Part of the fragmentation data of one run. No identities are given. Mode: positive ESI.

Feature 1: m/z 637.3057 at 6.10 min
147.090	97
239.030	44
337.013	313
338.016	38
355.026	21
393.079	398
394.081	68
469.113	103
525.177	404
526.181	119
527.183	26
581.241	1000
582.245	365
583.246	78
637.305	264

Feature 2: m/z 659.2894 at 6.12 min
93.035	14
109.068	15
135.091	25
184.049	13
207.080	15
321.171	33
329.068	20
339.183	35
357.193	64
359.208	22
391.159	28
639.311	19
639.405	18
641.423	28
656.395	16
656.451	39
657.410	193
659.288	1000

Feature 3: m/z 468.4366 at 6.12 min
81.033	47
95.051	42
102.058	100
123.084	89
135.091	31
149.108	36
184.148	31
189.107	31
311.281	701
312.286	185
313.285	36
328.312	148
329.313	51
368.344	1000
369.348	331
370.351	42
394.360	35
468.436	580

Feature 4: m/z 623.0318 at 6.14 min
289.931	47
331.942	99
333.939	37
351.949	77
353.947	46
373.955	36
393.961	194
413.971	109
415.966	106
455.982	165
457.978	55
475.989	196
477.985	317
478.985	38
540.004	825
541.007	80
558.015	266
623.032	1000

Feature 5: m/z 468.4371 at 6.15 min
81.035	70
85.030	66
93.036	56
95.053	153
102.058	199
105.038	65
109.069	56
119.056	59
133.074	53
135.088	57
311.283	631
312.289	119
328.310	176
368.342	1000
369.350	286
465.305	55
465.380	69
468.437	531

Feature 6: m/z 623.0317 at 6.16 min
289.930	60
290.914	39
331.942	86
351.950	60
353.945	45
393.963	177
395.960	38
413.971	112
415.965	131
455.981	180
457.976	53
475.989	175
477.986	369
478.984	37
540.004	866
541.006	100
558.015	281
623.032	1000

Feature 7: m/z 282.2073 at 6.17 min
106.034	19
109.033	17
134.068	835
135.072	40
183.080	17
210.108	83
211.116	143
282.207	1000

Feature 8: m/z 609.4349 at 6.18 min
109.070	118
121.072	107
145.074	142
157.075	152
159.093	160
184.049	161
185.110	119
199.129	98
253.181	109
296.313	107
383.357	127
393.344	791
394.347	455
411.355	1000
412.358	328
429.367	141
607.252	136
607.415	101

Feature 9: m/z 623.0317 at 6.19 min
289.929	55
331.942	89
333.938	41
351.950	60
373.955	38
393.963	161
395.959	42
413.969	109
415.965	128
455.983	146
457.979	50
475.989	185
477.985	314
478.985	45
540.004	818
541.005	93
558.016	250
623.032	1000

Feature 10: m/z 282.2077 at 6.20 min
83.050	30
106.032	43
109.067	36
116.073	31
134.069	878
135.072	43
210.105	35
211.118	118
282.207	1000

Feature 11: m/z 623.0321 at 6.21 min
125.962	43
289.929	63
291.927	39
331.943	116
351.951	65
353.946	44
393.962	216
395.960	39
413.971	135
415.966	123
455.982	194
457.979	62
475.990	189
477.986	342
540.004	893
541.005	83
558.015	289
623.031	1000

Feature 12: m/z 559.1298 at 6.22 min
131.056	25
147.089	25
223.046	69
225.039	64
226.025	26
245.133	31
285.995	39
286.994	32
299.052	41
301.047	59
333.187	42
356.059	26
357.061	80
358.063	26
556.448	26
557.351	47
557.374	57
559.130	1000

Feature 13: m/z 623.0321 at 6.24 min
269.922	49
289.930	68
291.926	42
331.942	121
351.950	83
353.946	46
373.955	43
393.963	216
413.970	157
415.966	140
455.981	193
457.979	49
475.989	207
477.985	371
540.004	901
541.009	103
558.015	282
623.032	1000

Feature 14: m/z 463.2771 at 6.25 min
81.033	14
83.050	12
131.020	14
133.073	17
135.090	13
147.091	14
149.108	15
161.108	15
165.067	39
171.091	14
191.084	12
355.216	367
356.218	99
357.223	21
373.224	15
409.339	15
461.349	18
463.277	1000

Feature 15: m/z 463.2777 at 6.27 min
93.036	22
109.071	24
119.054	17
133.074	21
135.090	24
137.105	16
161.074	14
169.077	16
355.215	390
356.217	127
357.219	25
373.222	16
374.229	15
427.350	15
461.310	21
461.349	18
461.395	17
463.278	1000

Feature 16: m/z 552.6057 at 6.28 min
109.065	39
131.058	23
142.917	31
225.022	24
282.300	44
296.318	549
297.320	114
298.331	26
299.048	39
300.312	43
355.060	33
519.298	30
534.594	58
535.599	65
549.376	31
550.447	34
550.630	111
552.607	1000

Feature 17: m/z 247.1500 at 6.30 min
124.057	1000
125.058	42
148.060	156
165.089	129

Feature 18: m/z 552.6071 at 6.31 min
93.034	31
109.069	24
142.913	29
223.045	30
225.024	43
296.319	552
297.321	168
300.312	56
301.317	28
324.350	27
355.064	20
534.598	85
535.595	43
549.360	21
550.354	24
550.396	32
550.625	113
552.605	1000

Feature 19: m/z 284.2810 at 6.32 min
83.050	48
88.040	74
93.036	18
102.058	104
130.093	29
134.067	22
158.128	28
188.171	18
240.249	20
265.125	22
284.281	1000

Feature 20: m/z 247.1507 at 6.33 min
107.028	39
124.058	1000
125.059	59
148.060	141
165.090	101
221.130	47

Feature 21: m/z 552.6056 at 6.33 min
142.911	31
147.090	31
163.124	25
219.153	25
266.984	28
296.318	641
297.323	134
300.318	37
301.315	35
355.061	30
515.362	77
534.591	49
535.601	69
549.378	36
550.364	34
550.406	31
550.627	162
552.607	1000

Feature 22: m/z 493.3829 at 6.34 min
107.055	35
125.065	26
135.052	32
147.088	37
355.217	181
356.218	39
451.315	73
452.315	26
490.346	38
490.391	26
491.259	28
491.319	33
491.403	133
493.382	1000

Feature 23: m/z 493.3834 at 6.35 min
135.091	32
137.032	31
145.073	31
147.091	51
150.110	44
171.093	39
355.217	240
356.225	39
357.192	46
359.209	31
451.310	61
452.318	37
491.336	37
491.396	107
493.382	1000

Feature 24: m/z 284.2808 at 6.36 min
79.018	36
88.042	53
102.058	117
105.039	35
111.086	32
240.248	37
284.280	1000

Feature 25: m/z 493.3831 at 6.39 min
109.068	36
164.050	38
247.114	43
355.216	348
356.223	71
357.197	87
451.312	95
452.314	51
490.399	46
491.392	146
493.382	1000

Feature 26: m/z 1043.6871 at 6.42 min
173.109	184
193.103	178
229.176	180
253.179	227
259.227	179
269.209	289
303.219	417
477.369	386
478.372	199
559.449	1000
560.450	337
605.454	772
606.459	251
677.448	188
1039.676	219
1040.663	213
1041.677	380
1043.693	422

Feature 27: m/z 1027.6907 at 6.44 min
149.106	147
193.101	167
221.135	125
255.194	254
269.211	165
301.203	157
313.204	119
477.370	357
478.371	154
559.449	1000
560.453	483
561.458	201
605.458	625
606.458	224
627.439	89
661.446	92
981.691	103
1025.680	265

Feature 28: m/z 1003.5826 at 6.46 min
259.155	255
260.158	170
443.237	109
515.259	99
529.277	127
677.365	100
693.362	84
694.369	218
695.383	78
733.433	91
734.437	117
937.585	387
938.597	224
939.592	114
970.582	723
971.586	494
972.584	171
1003.580	1000

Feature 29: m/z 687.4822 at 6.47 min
184.051	83
319.208	111
375.241	103
403.240	91
447.268	90
543.370	96
557.342	204
559.357	519
560.359	207
561.371	81
597.378	109
599.392	244
600.396	131
641.448	126
669.478	126
684.441	115
685.470	576
687.483	1000

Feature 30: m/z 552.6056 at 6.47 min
97.067	12
125.066	17
135.087	19
187.124	13
191.157	13
283.249	20
296.318	476
297.321	141
300.313	62
337.174	12
355.060	13
356.063	12
534.593	96
535.599	41
549.369	21
550.394	20
550.628	139
552.607	1000

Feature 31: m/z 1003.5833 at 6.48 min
259.154	240
260.159	122
443.234	85
529.278	139
677.369	105
693.364	96
694.372	149
695.373	88
733.428	103
734.435	128
750.434	100
937.589	356
938.588	296
939.596	152
970.581	725
971.587	513
972.587	139
1003.585	1000

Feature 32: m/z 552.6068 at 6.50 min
109.069	17
125.066	21
221.096	16
237.095	18
251.168	14
282.298	25
283.247	23
296.319	459
297.322	132
298.322	24
300.308	27
515.398	28
534.594	84
535.600	58
549.379	17
550.406	35
550.626	150
552.607	1000

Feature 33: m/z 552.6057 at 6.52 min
95.049	21
109.068	12
135.090	20
223.045	21
268.285	12
296.318	504
297.321	148
298.329	13
300.316	48
315.179	12
337.168	16
534.596	92
535.594	33
549.355	14
549.408	15
550.395	31
550.626	138
552.606	1000

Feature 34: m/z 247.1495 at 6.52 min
107.028	96
124.058	1000
125.055	47
148.062	134
165.089	149

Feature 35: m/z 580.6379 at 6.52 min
184.050	39
268.287	46
269.290	33
296.319	222
297.322	70
311.283	26
324.351	152
325.354	61
352.385	70
356.377	37
368.345	99
373.190	47
562.626	65
563.638	41
577.382	33
578.408	26
578.654	94
580.639	1000

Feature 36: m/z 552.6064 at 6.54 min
225.022	19
268.283	16
282.304	22
296.319	611
297.320	160
298.328	21
300.315	71
301.314	24
337.172	14
355.064	17
417.401	16
534.594	70
535.596	15
549.384	20
550.358	14
550.404	20
550.626	178
552.606	1000

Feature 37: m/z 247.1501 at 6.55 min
107.028	172
124.058	1000
148.061	250
165.089	82
189.089	38

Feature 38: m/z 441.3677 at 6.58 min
95.051	34
107.052	36
109.070	33
119.055	29
123.087	58
133.073	56
135.088	56
137.105	32
147.090	39
149.071	44
177.141	45
189.142	55
191.158	43
233.171	55
235.152	57
287.223	133
381.343	32
441.367	1000

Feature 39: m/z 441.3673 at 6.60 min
95.052	34
109.069	51
121.071	34
133.072	30
135.089	82
137.106	43
147.090	33
149.106	32
177.139	38
187.127	32
189.141	53
191.158	52
215.162	40
233.171	50
235.150	37
287.223	121
423.357	30
441.367	1000

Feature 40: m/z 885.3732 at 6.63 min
91.020	83
119.055	557
377.046	82
455.097	73
495.129	96
571.161	117
649.211	275
650.216	115
689.245	337
690.248	163
729.276	63
767.293	576
768.297	319
769.301	89
807.327	399
808.326	204
883.596	80
885.373	1000

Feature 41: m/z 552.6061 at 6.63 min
109.069	13
282.301	20
283.252	14
283.309	14
296.318	546
297.320	118
298.327	17
300.313	69
301.312	16
325.350	15
337.169	15
534.595	101
535.603	47
549.369	21
549.411	14
550.395	13
550.626	154
552.606	1000

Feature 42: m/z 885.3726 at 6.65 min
91.020	93
119.055	722
377.044	74
455.099	79
495.133	95
571.162	79
649.213	284
650.213	148
689.244	335
690.249	123
729.273	73
767.293	615
768.295	248
769.301	65
807.323	362
808.328	221
883.594	95
885.372	1000

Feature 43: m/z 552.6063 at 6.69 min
109.069	18
223.045	13
282.303	19
296.319	548
297.322	112
299.146	12
300.312	71
324.350	15
534.486	12
534.596	59
535.597	38
549.374	13
550.397	11
550.626	145
552.606	1000

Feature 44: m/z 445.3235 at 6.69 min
109.068	70
119.056	41
121.071	50
131.055	53
147.091	92
149.106	37
157.075	41
159.092	93
165.066	61
191.083	56
201.143	43
287.186	50
385.299	935
386.305	275
427.353	63
443.309	37
443.339	73
445.322	1000

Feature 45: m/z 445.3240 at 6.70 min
95.052	67
109.070	62
135.053	65
135.090	64
145.075	65
147.090	81
173.105	52
191.088	53
273.171	53
287.186	89
385.299	1000
386.301	275
387.305	84
409.337	65
427.352	112
428.350	47
443.337	57
445.323	963

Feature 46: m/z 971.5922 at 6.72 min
259.154	166
260.157	136
369.191	49
677.388	107
678.379	39
694.366	68
703.421	74
733.427	127
734.437	84
766.434	55
767.426	47
898.506	38
936.569	77
938.596	812
939.597	608
940.602	134
969.586	62
971.590	1000

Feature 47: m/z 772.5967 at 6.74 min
145.076	95
247.225	137
257.211	237
274.239	337
275.223	471
276.226	101
280.248	141
282.266	113
292.250	420
293.256	115
300.277	1000
301.280	184
310.262	131
556.508	171
574.518	419
575.520	232
592.529	287
593.532	177

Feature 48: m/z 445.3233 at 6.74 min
109.067	76
121.072	66
123.088	72
135.089	58
145.074	65
147.090	91
149.108	105
159.093	100
173.075	85
269.175	78
287.189	122
385.300	1000
386.304	199
409.337	63
428.356	61
442.355	61
443.322	115
445.323	990

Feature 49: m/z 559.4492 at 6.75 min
147.090	108
149.106	104
159.093	72
173.110	71
187.127	137
191.158	73
267.198	71
269.213	109
311.190	233
313.204	1000
314.209	231
431.356	71
477.365	149
478.370	105
489.367	92
557.382	114
557.424	81
559.451	153

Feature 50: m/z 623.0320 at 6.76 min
289.930	71
290.914	44
331.942	99
351.950	74
373.957	41
391.968	42
393.962	213
413.970	136
415.966	116
455.983	167
457.977	52
475.989	196
477.985	357
478.988	38
540.004	875
541.007	103
558.015	287
623.031	1000

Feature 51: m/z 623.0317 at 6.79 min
287.934	45
289.930	60
291.926	38
331.943	119
333.938	41
351.951	67
353.945	42
393.965	175
413.970	119
415.966	122
455.983	163
457.979	57
475.989	177
477.985	363
540.003	891
541.006	87
558.015	263
623.032	1000

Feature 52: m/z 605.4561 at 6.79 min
121.072	148
135.088	172
149.106	338
161.108	205
173.109	172
189.142	173
199.128	156
201.141	136
267.197	137
269.210	140
296.318	135
313.205	340
315.219	154
477.370	234
559.449	1000
560.452	522
561.461	149
605.454	412

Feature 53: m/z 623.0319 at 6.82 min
287.934	43
289.930	74
303.219	64
331.942	122
351.949	91
353.947	45
393.963	194
413.969	124
415.965	124
455.981	180
457.978	67
475.989	200
477.985	390
478.985	44
540.004	952
541.006	90
558.014	280
623.031	1000

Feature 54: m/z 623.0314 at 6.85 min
289.930	55
303.219	49
329.947	38
331.942	100
351.951	64
373.954	35
393.962	176
413.970	119
415.966	100
455.983	145
457.979	50
475.990	157
477.985	323
540.003	834
541.006	91
558.014	249
623.032	1000

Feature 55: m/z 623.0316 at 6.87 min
257.210	38
289.930	45
303.219	51
331.943	95
351.951	73
393.964	197
413.970	124
415.966	122
455.982	159
457.977	49
475.990	220
477.985	323
540.003	854
541.006	96
558.015	259
623.032	1000

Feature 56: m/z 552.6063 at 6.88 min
85.029	91
95.052	11
149.107	13
173.110	46
185.112	14
268.285	26
282.300	21
296.319	523
297.322	129
298.322	13
300.315	51
324.348	14
534.595	74
535.606	39
549.451	16
550.457	11
550.625	135
552.606	1000

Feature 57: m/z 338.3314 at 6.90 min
69.030	149
83.051	164
97.031	189
97.067	213
100.043	130
107.052	117
109.071	127
111.086	211
114.060	145
121.069	126
125.066	114
128.079	89
135.089	93
149.106	175
156.113	85
256.248	209
284.281	1000
338.332	276

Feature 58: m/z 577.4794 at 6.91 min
149.107	17
268.285	81
272.280	21
296.320	153
297.318	19
300.312	26
324.351	146
325.356	20
328.350	19
352.386	59
493.421	49
494.419	22
562.625	42
563.633	33
574.450	27
575.426	38
575.460	29
577.479	1000

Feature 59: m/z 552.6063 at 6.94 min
85.029	46
268.286	18
282.301	20
283.246	13
296.318	489
297.322	127
298.326	13
300.313	53
324.349	18
509.315	19
534.593	71
535.601	34
549.388	12
549.447	44
550.451	30
550.627	117
552.607	1000

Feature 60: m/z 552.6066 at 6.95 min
268.284	11
282.300	25
296.318	540
297.322	79
300.313	83
324.350	16
509.313	21
534.596	83
535.600	33
549.448	96
550.449	74
550.625	119
552.606	1000

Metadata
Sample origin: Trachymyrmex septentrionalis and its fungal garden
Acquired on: impact HD
Material: fungus garden
Latitude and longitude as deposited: 34.93 N, 79.35 W
Extract: dichloromethane:methanol 2:1
Title: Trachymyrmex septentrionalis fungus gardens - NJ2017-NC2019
